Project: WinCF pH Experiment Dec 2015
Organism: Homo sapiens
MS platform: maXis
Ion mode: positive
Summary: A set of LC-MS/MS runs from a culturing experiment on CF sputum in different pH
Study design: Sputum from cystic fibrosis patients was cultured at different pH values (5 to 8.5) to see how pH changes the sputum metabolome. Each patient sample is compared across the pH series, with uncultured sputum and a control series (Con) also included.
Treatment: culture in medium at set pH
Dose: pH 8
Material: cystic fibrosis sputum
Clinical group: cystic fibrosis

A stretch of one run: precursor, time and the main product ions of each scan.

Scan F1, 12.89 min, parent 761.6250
peaks = [(97.078,38),(111.094,44),(124.995,27),(132.989,41),(140.904,51),(164.950,37),(167.050,37),(173.129,34),(181.124,34),(184.072,999),(185.078,37),(186.075,38),(225.183,30),(239.240,31),(252.070,38),(433.103,41),(441.216,28),(476.359,28),(510.564,28),(552.501,27),(575.496,33),(588.594,37),(611.558,28),(617.506,48),(643.529,58),(699.549,33),(699.599,27),(699.739,30),(700.651,55),(701.557,27),(701.614,49),(744.274,30),(758.635,47),(759.578,414),(759.686,152),(761.628,145)]

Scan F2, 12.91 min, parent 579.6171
peaks = [(112.096,107),(124.092,175),(135.118,154),(139.072,105),(148.091,128),(169.191,107),(172.074,107),(181.083,105),(191.072,103),(208.894,93),(219.050,95),(219.206,101),(242.275,105),(261.035,139),(268.299,101),(282.312,154),(283.320,183),(295.285,103),(296.327,280),(298.309,133),(310.311,101),(339.309,97),(340.034,118),(363.191,95),(391.184,126),(491.282,99),(492.560,120),(510.559,103),(520.581,999),(521.585,280),(522.579,114),(538.593,122),(559.588,122),(562.602,105),(577.556,181),(577.978,116)]

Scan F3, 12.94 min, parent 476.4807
peaks = [(108.079,147),(109.102,142),(120.985,152),(124.085,137),(148.980,99),(150.103,177),(168.115,147),(195.097,157),(196.858,106),(209.017,89),(216.913,245),(232.896,154),(240.270,177),(256.265,142),(258.284,152),(294.329,116),(315.130,142),(322.188,116),(351.299,116),(357.192,159),(363.175,129),(371.301,126),(383.158,89),(387.203,96),(391.314,172),(393.196,101),(419.394,104),(421.820,99),(428.271,89),(428.345,124),(431.312,162),(433.263,111),(459.481,94),(474.268,126),(474.345,101),(476.480,999)]

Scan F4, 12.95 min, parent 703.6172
peaks = [(109.101,142),(124.089,195),(133.082,144),(140.147,179),(153.161,118),(180.114,151),(184.072,890),(222.079,114),(226.946,137),(234.894,128),(262.087,112),(281.038,112),(310.902,132),(335.253,116),(339.283,116),(340.295,139),(381.044,114),(430.100,125),(438.281,123),(501.375,121),(522.596,130),(539.592,130),(563.509,186),(564.499,130),(591.503,123),(618.365,112),(634.523,114),(641.543,230),(642.576,125),(643.592,163),(644.588,207),(645.544,121),(700.637,139),(701.573,560),(701.654,132),(703.621,999)]

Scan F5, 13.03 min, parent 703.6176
peaks = [(133.087,137),(165.097,206),(165.163,144),(167.039,121),(167.062,137),(184.071,999),(185.072,123),(193.191,151),(216.933,149),(217.065,149),(221.132,125),(246.929,128),(254.825,151),(261.247,118),(283.282,121),(298.895,121),(309.291,118),(313.209,147),(337.271,140),(350.349,135),(354.274,187),(373.206,137),(394.149,118),(422.346,154),(579.988,130),(633.560,156),(641.543,166),(642.601,156),(643.512,125),(643.558,118),(643.573,140),(700.613,237),(700.661,137),(701.588,488),(701.751,128),(703.616,660)]

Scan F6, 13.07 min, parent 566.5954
peaks = [(54.073,251),(110.095,308),(125.128,379),(149.019,246),(161.109,260),(167.137,327),(184.975,369),(193.136,256),(196.867,303),(233.914,322),(240.256,251),(252.259,260),(264.270,502),(265.260,502),(268.300,251),(270.220,265),(280.301,284),(282.278,270),(282.309,985),(283.311,606),(286.305,246),(292.259,251),(300.307,289),(336.276,251),(343.212,246),(407.077,260),(467.544,251),(475.244,251),(519.705,294),(520.587,999),(532.540,279),(549.568,270),(550.547,393),(563.366,294),(563.535,327),(564.606,838)]

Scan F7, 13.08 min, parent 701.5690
peaks = [(120.989,183),(124.094,148),(124.997,162),(133.082,138),(141.015,143),(164.080,164),(183.068,204),(184.072,999),(185.077,334),(232.132,156),(246.936,159),(250.916,172),(279.263,140),(281.263,196),(286.295,159),(293.157,188),(293.313,140),(331.344,162),(332.960,167),(336.914,156),(337.276,360),(339.284,289),(340.292,302),(349.219,135),(361.276,146),(361.382,140),(363.274,154),(364.264,135),(371.883,148),(384.361,143),(418.259,148),(451.310,140),(559.508,138),(632.545,244),(643.752,156),(644.605,199)]

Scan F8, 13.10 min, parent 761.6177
peaks = [(118.984,26),(137.142,24),(138.905,23),(146.985,49),(164.011,28),(165.172,29),(173.045,25),(182.007,41),(184.073,999),(185.076,118),(198.857,23),(207.995,25),(254.823,27),(258.236,21),(268.833,21),(305.288,22),(332.992,22),(414.256,22),(429.090,23),(432.697,23),(448.119,22),(477.296,31),(518.663,23),(533.504,23),(601.565,26),(621.553,29),(638.548,22),(643.524,50),(672.029,25),(757.632,27),(758.571,40),(759.575,65),(759.599,51),(759.617,83),(759.684,63),(761.612,59)]

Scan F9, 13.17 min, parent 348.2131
peaks = [(93.072,43),(97.076,47),(99.994,50),(125.075,47),(148.087,322),(149.064,54),(149.089,85),(160.041,59),(165.113,102),(166.096,47),(166.115,46),(167.101,49),(168.135,44),(169.096,47),(176.044,66),(184.075,44),(189.110,150),(199.093,52),(206.140,186),(207.119,44),(227.127,42),(228.112,49),(230.138,999),(231.140,249),(238.103,45),(248.148,93),(248.186,45),(249.162,70),(265.082,59),(278.090,45),(290.149,74),(307.124,44),(309.173,45),(319.190,47),(320.164,52),(346.150,44)]

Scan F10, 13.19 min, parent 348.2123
peaks = [(96.918,60),(97.104,79),(107.062,87),(109.102,65),(124.087,57),(127.108,67),(137.058,54),(148.086,387),(149.072,83),(158.043,59),(166.094,70),(174.061,54),(175.075,55),(175.109,97),(180.087,68),(188.111,67),(191.095,94),(191.116,79),(191.793,66),(199.107,55),(206.136,134),(207.122,56),(211.985,56),(229.107,73),(230.140,999),(231.141,318),(233.099,61),(237.147,56),(241.113,56),(248.152,195),(249.164,70),(265.182,77),(287.163,66),(290.162,95),(303.131,69),(303.183,61)]

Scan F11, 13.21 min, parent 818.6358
peaks = [(86.099,20),(124.999,22),(125.999,29),(127.057,22),(133.081,20),(134.093,26),(138.075,22),(156.105,21),(164.011,22),(177.111,21),(184.072,999),(185.077,116),(202.044,22),(263.069,26),(265.253,23),(279.099,29),(283.018,26),(294.240,22),(298.171,28),(299.150,20),(311.260,21),(313.181,26),(327.224,20),(436.871,25),(457.268,22),(522.591,22),(523.599,28),(538.617,25),(659.753,20),(757.566,34),(758.563,146),(759.572,49),(760.583,165),(761.588,53),(762.584,30),(816.592,36)]

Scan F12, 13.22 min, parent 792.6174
peaks = [(95.085,46),(133.085,78),(140.065,102),(146.981,47),(154.094,42),(165.115,44),(181.102,46),(184.072,999),(185.075,191),(186.083,70),(199.088,49),(207.053,43),(209.080,43),(210.122,48),(239.988,44),(252.060,47),(255.127,49),(272.161,57),(285.209,46),(286.306,45),(309.190,62),(508.548,101),(509.538,60),(510.568,44),(523.591,86),(542.509,49),(599.494,61),(605.543,89),(651.538,45),(657.580,50),(666.483,53),(667.481,48),(725.553,60),(734.561,109),(734.650,51),(735.567,66)]

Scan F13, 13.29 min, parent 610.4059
peaks = [(98.988,99),(102.068,91),(106.047,241),(108.052,88),(111.119,112),(148.137,99),(150.176,101),(154.167,95),(155.008,324),(156.010,99),(168.009,91),(173.021,150),(176.969,90),(184.075,114),(260.051,98),(263.156,86),(264.262,127),(267.121,104),(272.975,132),(288.846,104),(319.045,108),(320.840,91),(325.091,86),(334.361,101),(337.275,88),(338.276,81),(339.286,86),(351.360,122),(369.002,85),(408.229,86),(425.397,999),(426.400,243),(427.397,95),(439.397,86),(506.374,90),(562.563,85)]

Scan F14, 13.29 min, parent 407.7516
peaks = [(95.087,235),(111.119,251),(127.146,300),(142.046,232),(148.990,228),(163.015,266),(166.059,235),(184.070,399),(185.010,315),(186.101,270),(190.007,277),(197.062,232),(209.079,224),(214.036,228),(215.954,224),(220.934,281),(221.150,334),(222.865,247),(237.060,281),(238.871,228),(264.262,270),(267.164,346),(295.185,479),(313.128,228),(313.205,828),(333.140,425),(335.164,999),(337.188,311),(349.215,251),(355.191,433),(365.203,235),(367.366,239),(379.276,330),(380.291,228),(382.279,243),(406.083,239)]

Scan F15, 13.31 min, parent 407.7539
peaks = [(65.020,183),(124.085,183),(125.000,245),(125.084,186),(128.984,180),(162.946,180),(163.012,322),(179.011,183),(184.110,275),(198.964,192),(233.096,192),(259.134,225),(264.270,186),(265.277,198),(269.159,313),(295.192,594),(313.206,857),(328.167,192),(329.169,204),(331.159,183),(331.218,207),(333.153,290),(334.786,228),(335.166,946),(335.241,219),(336.167,420),(337.176,532),(338.191,263),(346.187,186),(349.163,186),(352.234,189),(353.176,272),(355.193,999),(356.193,349),(376.276,319),(377.273,219)]
